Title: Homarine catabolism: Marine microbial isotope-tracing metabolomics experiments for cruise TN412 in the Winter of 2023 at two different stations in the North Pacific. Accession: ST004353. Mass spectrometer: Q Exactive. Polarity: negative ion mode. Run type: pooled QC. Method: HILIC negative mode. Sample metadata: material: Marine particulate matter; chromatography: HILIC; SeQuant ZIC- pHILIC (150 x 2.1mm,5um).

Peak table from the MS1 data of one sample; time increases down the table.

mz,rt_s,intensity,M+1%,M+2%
826.732,38,6.3e4,-,-
114.935,39,5.9e4,-,-
87.008,39,4.7e4,-,-
120.056,41,3.9e5,-,-
130.040,41,3.1e5,-,-
131.035,41,2.1e5,-,-
177.078,41,1.1e5,-,-
674.779,41,8.1e4,-,-
125.035,41,6.6e4,-,-
76.987,44,1.7e5,-,-
149.046,44,6.7e4,-,-
206.046,44,6.6e4,-,-
96.008,44,6.1e4,-,-
758.753,44,5.6e4,-,-
749.763,45,6.5e4,-,-
214.081,46,1.5e5,-,-
442.867,46,6.6e4,-,-
82.974,48,4.2e4,-,-
107.043,49,2.8e5,-,-
417.976,49,5.2e4,-,-
121.040,49,5.1e4,-,-
137.035,49,4.6e4,-,-
838.057,50,1.0e5,-,-
655.289,50,6.7e4,-,-
239.140,50,5.5e4,-,-
496.337,50,4.4e4,-,-
312.902,51,1.3e5,-,-
124.001,51,1.1e5,-,-
621.795,51,7.5e4,-,-
337.390,51,7.1e4,-,-
739.260,51,5.2e4,-,-
98.035,52,5.2e4,-,-
61.005,54,5.6e4,-,-
135.970,54,5.3e4,-,-
61.017,55,3.9e5,-,-
249.970,55,1.7e5,-,-
190.073,55,7.8e4,-,-
749.761,55,5.2e4,-,-
161.083,55,4.9e4,-,-
92.024,56,4.5e5,-,-
68.013,56,3.8e5,-,-
82.029,56,3.7e5,-,-
145.051,56,3.2e5,-,-
133.051,56,3.0e5,-,-
136.051,56,2.6e5,-,-
111.055,56,2.3e5,-,-
150.066,56,2.2e5,-,-
110.035,56,2.1e5,-,-
148.051,56,2.1e5,-,-
163.062,56,2.0e5,-,-
124.051,56,1.8e5,-,-
147.067,56,1.6e5,-,-
107.024,56,1.5e5,-,-
121.040,56,1.2e5,-,-
69.008,56,1.1e5,-,-
134.071,56,9.3e4,-,-
135.067,56,8.9e4,-,-
76.987,56,7.5e4,-,-
198.078,56,5.5e4,-,-
119.060,56,4.8e4,-,-
135.055,56,4.4e4,-,-
125.035,56,4.4e4,-,-
560.817,58,7.3e4,-,-
214.080,59,1.6e5,-,-
211.912,59,8.2e4,-,-
212.236,59,5.6e4,-,-
122.071,59,4.6e4,-,-
167.960,60,7.2e4,-,-
146.965,61,6.7e4,-,-
168.049,61,6.7e4,-,-
377.983,62,9.0e4,-,-
114.935,62,5.9e4,-,-
686.278,63,7.2e4,-,-
108.019,63,5.3e4,-,-
61.001,65,3.4e5,-,-
184.007,67,6.0e4,-,-
483.948,67,4.7e4,-,-
96.976,68,4.4e4,-,-
312.012,68,1.1e5,-,-
239.929,69,4.2e4,-,-
121.051,71,3.0e5,-,-
109.941,71,5.0e4,-,-
666.781,72,4.7e4,-,-
357.387,72,4.6e4,-,-
410.369,73,6.3e4,-,-
686.275,73,5.5e4,-,-
165.040,73,5.0e4,-,-
122.071,73,4.4e4,-,-
719.263,75,5.5e4,-,-
84.019,75,5.0e4,-,-
61.002,76,2.7e5,-,-
767.415,76,5.6e4,-,-
417.976,77,5.7e4,-,-
107.037,77,5.2e4,-,-
666.281,77,4.5e4,-,-
174.078,78,6.8e4,-,-
215.009,78,5.6e4,-,-
112.985,79,4.7e4,-,-
298.943,79,3.9e5,-,-
61.004,79,1.0e5,-,-
473.283,79,5.5e4,-,-
429.074,79,5.1e4,-,-
61.028,79,4.4e4,-,-
351.045,80,1.9e5,-,-
61.027,80,8.8e4,-,-
365.061,80,8.0e4,-,-
707.767,80,6.5e4,-,-
315.064,80,6.0e4,-,-
61.018,81,1.9e5,-,-
442.852,81,5.5e4,-,-
211.912,81,4.9e4,-,-
148.113,81,4.2e4,-,-
66.009,82,3.6e5,-,-
61.017,82,3.5e5,-,-
124.051,82,3.0e5,-,-
122.035,82,2.6e5,-,-
160.062,82,8.7e4,-,-
273.186,82,8.2e4,-,-
137.035,82,8.0e4,-,-
127.050,82,7.2e4,-,-
239.140,82,6.6e4,-,-
115.039,82,5.3e4,-,-
286.923,82,4.9e4,-,-
301.049,84,1.4e5,-,-
287.033,84,9.7e4,-,-
249.186,84,9.4e4,-,-
315.197,84,6.4e4,-,-
387.170,85,8.4e4,-,-
228.089,85,4.4e4,-,-
74.993,86,1.4e5,-,-
239.129,86,6.0e4,-,-
272.019,87,7.0e4,-,-
267.197,88,2.3e5,-,-
289.181,88,1.9e5,-,-
237.036,88,1.7e5,-,-
225.186,88,1.6e5,-,-
317.213,88,1.1e5,-,-
309.171,88,1.1e5,-,-
227.202,88,7.6e4,-,-
160.051,88,7.5e4,-,-
236.096,88,7.5e4,-,-
313.181,88,6.8e4,-,-
231.139,88,5.2e4,-,-
199.170,89,4.3e5,15,-
293.176,89,4.1e5,24,-
331.192,89,2.4e5,29,-
261.150,89,1.3e5,-,-
323.223,89,7.8e4,-,-
214.081,89,1.8e5,-,-
265.181,89,1.7e5,-,-
291.197,89,1.4e5,-,-
221.154,89,6.9e4,-,-
329.176,89,6.7e4,-,-
347.187,90,1.2e5,-,-
337.239,90,1.0e5,-,-
329.128,90,7.1e4,-,-
205.123,90,6.6e4,-,-
305.176,90,6.5e4,-,-
71.013,90,4.7e4,-,-
333.207,91,3.9e5,25,-
307.192,91,9.1e4,-,-
359.223,91,6.4e4,-,-
345.171,91,5.7e4,-,-
108.039,92,5.9e4,-,-
203.013,92,4.6e4,-,-
263.166,93,2.6e5,20,-
118.992,93,2.1e5,-,-
269.213,93,1.7e5,-,-
162.982,94,2.8e5,-,-
185.154,94,9.7e4,-,-
161.083,94,9.7e4,-,-
285.207,94,7.3e4,-,-
119.024,94,6.4e4,-,-
377.234,94,6.2e4,-,-
283.191,94,5.9e4,-,-
281.176,94,5.5e4,-,-
401.088,94,5.5e4,-,-
335.224,94,5.4e4,-,-
158.072,94,5.0e4,-,-
90.009,95,1.8e5,-,-
187.062,95,7.3e4,-,-
61.005,95,5.9e4,-,-
187.133,95,5.6e4,-,-
184.062,95,5.4e4,-,-
212.132,95,5.4e4,-,-
188.094,95,4.7e4,-,-
225.113,96,8.9e4,-,-
173.005,96,6.6e4,-,-
167.107,96,6.3e4,-,-
277.145,97,7.6e4,-,-
227.010,97,5.5e4,-,-
283.638,97,5.2e4,-,-
212.236,97,4.5e4,-,-
173.118,98,9.8e4,-,-
76.987,98,9.1e4,-,-
164.046,98,4.7e4,-,-
74.993,98,1.5e5,-,-
349.202,98,1.5e5,30,-
194.043,98,1.5e5,-,-
279.160,98,1.1e5,-,-
